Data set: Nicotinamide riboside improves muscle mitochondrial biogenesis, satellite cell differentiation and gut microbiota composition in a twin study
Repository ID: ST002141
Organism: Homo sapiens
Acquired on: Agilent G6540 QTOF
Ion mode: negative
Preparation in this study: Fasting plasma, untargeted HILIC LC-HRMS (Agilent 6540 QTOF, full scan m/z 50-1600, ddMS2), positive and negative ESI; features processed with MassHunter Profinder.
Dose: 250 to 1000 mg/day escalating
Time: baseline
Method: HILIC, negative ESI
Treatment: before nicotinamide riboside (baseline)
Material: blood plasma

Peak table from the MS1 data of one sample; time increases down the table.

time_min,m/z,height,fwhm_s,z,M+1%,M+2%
2.30,364.996,8.7e2,13,-,-,-
2.30,664.993,8.3e2,15,-,-,-
2.31,508.996,1.1e3,34,-,-,-
2.31,444.995,9.8e2,11,-,-,-
2.31,410.998,9.5e2,5,-,-,-
2.31,615.001,9.0e2,21,-,-,-
2.31,635.000,8.5e2,9,-,-,-
2.31,691.000,8.3e2,23,-,-,-
2.32,436.995,1.2e3,27,-,-,-
2.32,529.002,9.9e2,20,-,-,-
2.32,334.993,9.3e2,7,-,-,-
2.32,494.990,9.1e2,10,-,-,-
2.32,768.992,8.9e2,6,-,-,-
2.33,617.000,1.2e3,7,-,-,-
2.33,322.997,8.8e2,4,-,-,-
2.33,638.999,8.4e2,18,-,-,-
2.34,719.003,9.7e2,33,-,-,-
2.34,288.996,9.3e2,7,-,-,-
2.35,244.986,1.3e3,3,-,-,-
2.35,594.998,1.2e3,30,-,-,-
2.35,342.986,1.0e3,4,-,-,-
2.35,423.001,1.0e3,10,-,-,-
2.35,540.991,9.9e2,8,-,-,-
2.35,348.994,8.7e2,24,-,-,-
2.35,585.004,8.7e2,6,-,-,-
2.35,702.996,8.2e2,9,-,-,-
2.36,396.993,1.0e3,22,-,-,-
2.36,318.989,9.7e2,9,-,-,-
2.36,380.991,9.6e2,13,-,-,-
2.36,506.993,9.0e2,24,-,-,-
2.36,653.000,8.6e2,29,-,-,-
2.36,577.001,8.5e2,7,-,-,-
2.36,767.003,8.3e2,15,-,-,-
2.36,1051.013,8.2e2,5,-,-,-
2.37,655.002,1.1e3,20,-,-,-
2.37,460.998,9.9e2,13,-,-,-
2.37,593.003,9.6e2,20,-,-,-
2.37,183.015,8.5e2,6,-,-,-
2.38,645.000,9.4e2,18,-,-,-
2.38,780.994,9.2e2,16,-,-,-
2.38,670.994,9.0e2,9,-,-,-
2.38,398.986,8.7e2,6,-,-,-
2.39,636.995,9.9e2,13,-,-,-
2.39,699.001,9.9e2,45,-,-,-
2.39,745.002,9.5e2,21,-,-,-
2.39,478.995,8.9e2,29,-,-,-
2.40,274.994,1.3e3,9,-,-,-
2.40,542.998,8.4e2,17,-,-,-
2.41,439.000,1.2e3,5,-,-,-
2.41,316.989,1.1e3,4,-,-,-
2.41,466.991,1.0e3,5,-,-,-
2.41,715.002,9.8e2,12,1,48,63
2.41,449.000,9.2e2,13,-,-,-
2.41,259.003,9.1e2,6,-,-,-
2.41,464.998,8.9e2,35,-,-,-
2.41,547.000,8.9e2,9,-,-,-
2.41,693.004,8.6e2,29,-,-,-
2.41,320.992,8.4e2,7,-,-,-
2.42,640.997,9.5e2,22,-,-,-
2.42,602.993,8.8e2,18,-,-,-
2.42,829.003,8.3e2,5,-,-,-
2.43,751.003,9.9e2,40,-,-,-
2.43,242.988,9.7e2,9,-,-,-
2.43,416.994,9.5e2,26,-,-,-
2.43,481.000,9.2e2,22,-,-,-
2.43,674.995,8.9e2,7,-,-,-
2.43,588.996,8.6e2,20,-,-,-
2.43,704.999,8.5e2,45,-,-,-
2.44,463.000,1.2e3,13,-,-,-
2.44,454.998,1.1e3,54,-,-,-
2.44,563.002,1.1e3,16,-,-,-
2.44,625.002,9.2e2,42,-,-,-
2.44,536.997,8.8e2,4,-,-,-
2.44,712.992,8.7e2,8,-,-,-
2.44,576.993,8.3e2,10,-,-,-
2.44,793.010,8.3e2,4,-,-,-
2.45,552.995,1.1e3,26,-,-,-
2.45,344.987,8.9e2,10,-,-,-
2.46,390.997,1.3e3,40,-,-,-
2.46,300.993,1.3e3,24,-,-,-
2.46,368.986,1.1e3,9,-,-,-
2.46,681.005,9.9e2,21,-,-,-
2.46,330.992,9.6e2,9,-,-,-
2.46,661.000,9.5e2,13,-,-,-
2.46,526.993,8.9e2,4,-,-,-
2.46,741.005,8.8e2,32,-,-,-
2.47,432.995,1.1e3,14,-,-,-
2.47,256.987,1.1e3,12,-,-,-
2.47,394.991,1.0e3,20,-,-,-
2.47,654.995,9.8e2,6,-,-,-
2.47,538.997,9.7e2,42,-,-,-
2.47,590.993,9.6e2,21,-,-,-
2.47,599.001,9.5e2,15,-,-,-
2.47,669.000,8.6e2,6,-,-,-
2.48,341.005,1.0e3,5,-,-,-
2.48,402.998,9.5e2,8,-,-,-
2.48,725.003,9.3e2,24,-,-,-
2.48,757.009,9.3e2,15,-,-,-
2.48,623.000,9.2e2,12,-,-,-
2.48,314.995,9.0e2,7,-,-,-
